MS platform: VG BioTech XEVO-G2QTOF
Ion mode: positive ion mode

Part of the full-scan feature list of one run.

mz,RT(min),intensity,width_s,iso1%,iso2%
335.204,12.49,5.3e2,1,-,-
171.149,12.51,6.8e2,10,-,-
289.141,12.51,5.8e2,1,-,-
557.085,12.51,5.6e2,1,-,-
104.107,12.52,6.9e2,3,-,-
557.095,12.53,9.7e2,2,-,-
234.965,12.55,6.1e2,2,-,-
289.140,12.55,6.1e2,2,22,-
104.108,12.55,6.0e2,1,-,-
557.099,12.57,5.9e2,1,-,-
146.980,12.57,1.0e3,4,-,-
245.112,12.57,7.0e2,1,-,-
153.138,12.58,1.2e3,4,-,-
130.159,12.59,7.2e2,5,-,-
254.153,12.60,6.3e2,2,-,-
289.143,12.60,5.6e2,3,-,-
254.150,12.60,6.1e2,1,-,-
112.086,12.60,6.4e2,4,-,-
245.115,12.60,8.0e2,9,-,-
525.240,12.61,5.5e2,1,-,-
153.138,12.63,8.5e2,2,-,-
254.153,12.64,5.6e2,2,-,-
349.177,12.65,5.1e2,1,-,-
351.190,12.65,5.0e2,2,-,-
104.107,12.66,1.1e3,7,-,-
335.198,12.67,6.1e2,1,-,-
234.964,12.67,5.3e2,2,-,-
236.963,12.69,5.7e2,3,-,-
289.140,12.70,5.2e2,2,-,-
171.149,12.71,5.1e2,1,-,-
349.177,12.74,5.9e2,2,-,-
146.980,12.74,6.2e2,2,-,-
234.964,12.74,6.2e2,3,-,-
289.140,12.74,5.3e2,1,-,-
335.193,12.75,5.0e2,1,-,-
367.190,12.76,5.4e2,1,-,-
124.087,12.76,1.0e3,7,-,-
245.112,12.76,5.0e2,1,-,-
171.148,12.76,6.7e2,2,-,-
455.141,12.77,6.3e2,1,-,-
158.118,12.77,5.2e2,1,-,-
110.008,12.77,1.2e3,1,-,-
152.037,12.77,1.1e3,1,-,-
121.065,12.77,8.8e2,1,-,-
249.124,12.77,8.4e2,1,-,-
183.977,12.77,8.3e2,0,-,-
409.189,12.77,7.7e2,1,-,-
392.042,12.77,6.8e2,1,-,-
85.077,12.77,6.6e2,1,-,-
435.162,12.77,5.2e2,1,-,-
131.533,12.78,1.8e3,1,-,-
135.080,12.78,1.7e3,1,14,-
94.045,12.78,1.5e3,2,-,-
354.932,12.78,1.2e3,2,-,-
144.988,12.78,1.2e3,1,-,-
485.105,12.78,1.1e3,1,-,-
335.075,12.78,1.1e3,0,-,-
125.972,12.78,9.5e2,0,-,-
411.099,12.78,9.0e2,1,-,-
249.046,12.78,9.0e2,1,-,-
153.034,12.78,8.5e2,1,-,-
182.022,12.78,8.3e2,0,-,-
190.978,12.78,7.5e2,1,-,-
132.530,12.78,6.8e2,1,-,-
91.008,12.78,6.6e2,0,-,-
99.969,12.78,6.6e2,1,-,-
172.986,12.78,5.1e2,1,-,-
455.130,12.78,1.5e3,1,22,-
138.055,12.78,1.4e3,1,-,-
337.089,12.78,1.1e3,1,-,-
224.990,12.78,1.1e3,2,-,-
302.065,12.78,9.7e2,0,-,-
142.085,12.78,9.3e2,1,-,-
116.070,12.78,8.4e2,1,-,-
145.049,12.78,9.5e2,1,-,-
302.898,12.78,8.7e2,2,-,-
290.059,12.78,6.3e2,1,-,-
127.040,12.78,1.0e3,1,-,-
399.047,12.78,7.4e2,1,-,-
160.026,12.78,6.2e2,1,-,-
236.990,12.79,1.2e3,1,-,-
313.906,12.79,9.8e2,2,26,-
163.039,12.79,9.8e2,2,-,-
203.564,12.79,9.9e2,1,-,-
278.015,12.79,9.1e2,1,-,-
176.969,12.79,8.0e2,1,-,-
343.925,12.79,7.3e2,1,-,-
221.537,12.79,6.2e2,1,-,-
157.974,12.79,5.1e2,1,-,-
220.539,12.79,1.4e3,1,-,-
178.991,12.79,1.0e3,4,-,-
282.997,12.79,9.9e2,1,-,-
137.964,12.79,7.0e2,2,-,-
218.982,12.79,6.0e2,1,-,-
130.050,12.79,1.4e3,2,-,-
181.989,12.79,1.1e3,2,-,-
148.061,12.79,1.1e3,2,-,-
200.024,12.79,8.3e2,1,-,-
132.532,12.79,6.9e2,2,-,-
304.896,12.79,5.9e2,1,-,-
92.503,12.79,5.6e2,1,-,-
231.974,12.79,5.0e2,1,-,-
109.522,12.80,7.0e2,2,-,-
145.954,12.80,1.7e3,1,-,-
195.994,12.80,1.4e3,6,18,-
291.890,12.80,9.7e2,1,-,-
153.958,12.80,5.6e2,3,-,-
188.979,12.80,1.8e3,2,-,-
141.958,12.80,1.3e3,2,-,-
115.964,12.80,1.2e3,2,-,-
154.967,12.80,8.9e2,3,-,-
117.959,12.80,6.0e2,2,-,-
231.977,12.80,5.7e2,2,-,-
167.013,12.80,8.8e2,2,15,-
143.982,12.80,6.4e2,2,-,-
99.512,12.80,6.2e2,1,-,-
144.987,12.80,5.5e2,2,-,-
289.978,12.80,5.3e2,2,-,-
201.976,12.80,1.1e3,1,-,-
89.506,12.80,6.3e2,2,-,-
158.987,12.81,9.4e2,2,-,-
114.016,12.81,8.5e2,3,-,-
174.956,12.81,9.3e2,2,-,-
125.986,12.81,7.2e2,2,-,-
102.034,12.81,7.7e2,2,-,-
91.006,12.81,6.9e2,2,-,-
176.953,12.81,6.0e2,2,-,-
256.920,12.81,5.6e2,1,-,-
256.916,12.82,6.1e2,1,-,-
169.086,12.85,5.9e2,3,-,-
91.505,12.86,6.2e2,1,-,-
149.988,12.86,8.4e2,3,-,-
167.999,12.87,1.1e3,3,-,-
165.983,12.88,9.1e2,1,-,-
126.972,12.88,1.5e3,3,-,-
89.506,12.88,5.9e2,2,-,-
174.956,12.89,8.5e2,1,-,-
158.004,12.89,5.1e2,2,-,-
172.956,12.90,1.1e3,1,9,-
256.917,12.91,9.5e2,3,-,-
354.841,12.92,6.1e2,1,-,-
258.886,12.92,5.0e2,1,-,-
254.916,12.93,1.1e3,3,-,-
223.987,12.93,6.4e2,2,-,-
223.989,12.94,7.7e2,1,-,-
144.982,12.95,5.1e2,5,-,-
184.985,12.95,1.0e3,10,-,-
182.961,12.95,6.4e2,2,-,-
90.505,12.96,5.9e2,2,-,-
186.981,12.97,5.7e2,1,-,-
89.506,13.00,1.7e3,10,-,-
182.962,13.00,6.2e2,6,-,-
169.977,13.02,1.2e3,4,-,-
195.994,13.03,5.8e2,1,-,-
110.521,13.04,7.7e2,8,-,-
169.977,13.05,1.3e3,7,-,-
195.993,13.06,5.7e2,5,-,-
199.988,13.06,6.8e2,5,-,-
154.966,13.07,5.6e2,6,-,-
98.512,13.07,5.2e2,3,-,-
171.993,13.08,1.3e3,18,-,-
156.966,13.13,5.5e2,3,-,-
199.988,13.13,6.7e2,3,-,-
154.967,13.16,5.6e2,4,20,-
184.987,13.20,6.3e2,1,-,-
184.983,13.21,5.7e2,1,-,-
96.961,13.22,5.4e2,2,-,-
184.986,13.23,7.7e2,7,-,-
128.951,13.25,1.6e3,30,-,-
159.965,13.27,7.5e2,1,8,-
182.962,13.27,5.6e2,2,-,-
169.977,13.28,7.5e2,7,12,-
159.969,13.28,5.3e2,1,-,-
156.967,13.29,6.6e2,3,-,-
159.966,13.30,8.0e2,2,-,-
143.956,13.32,5.0e2,1,-,-
159.967,13.34,8.8e2,6,8,-
171.991,13.35,6.6e2,1,-,-
97.968,13.36,6.2e2,3,-,-
135.948,13.36,6.0e2,2,-,-
139.964,13.37,6.7e2,2,-,-
142.960,13.38,6.0e2,9,-,-
169.977,13.40,6.2e2,2,-,-
97.968,13.47,5.1e2,5,-,-
117.935,13.48,5.2e2,2,-,-
163.940,13.49,5.8e2,7,-,-
143.959,13.52,7.2e2,11,-,-
163.940,13.54,8.4e2,2,-,-
163.942,13.56,5.9e2,1,-,-
117.934,13.57,5.9e2,5,-,-
184.983,13.59,5.2e2,3,-,-
142.959,13.63,5.4e2,1,-,-
159.968,13.65,8.9e2,27,-,-
136.954,13.66,5.9e2,1,-,-
143.959,13.67,6.7e2,12,-,-
146.937,13.68,5.9e2,7,-,-
145.929,13.71,5.9e2,3,-,-
142.960,13.71,6.1e2,5,-,-
146.935,13.74,5.3e2,1,-,-
139.963,13.75,6.1e2,17,-,-
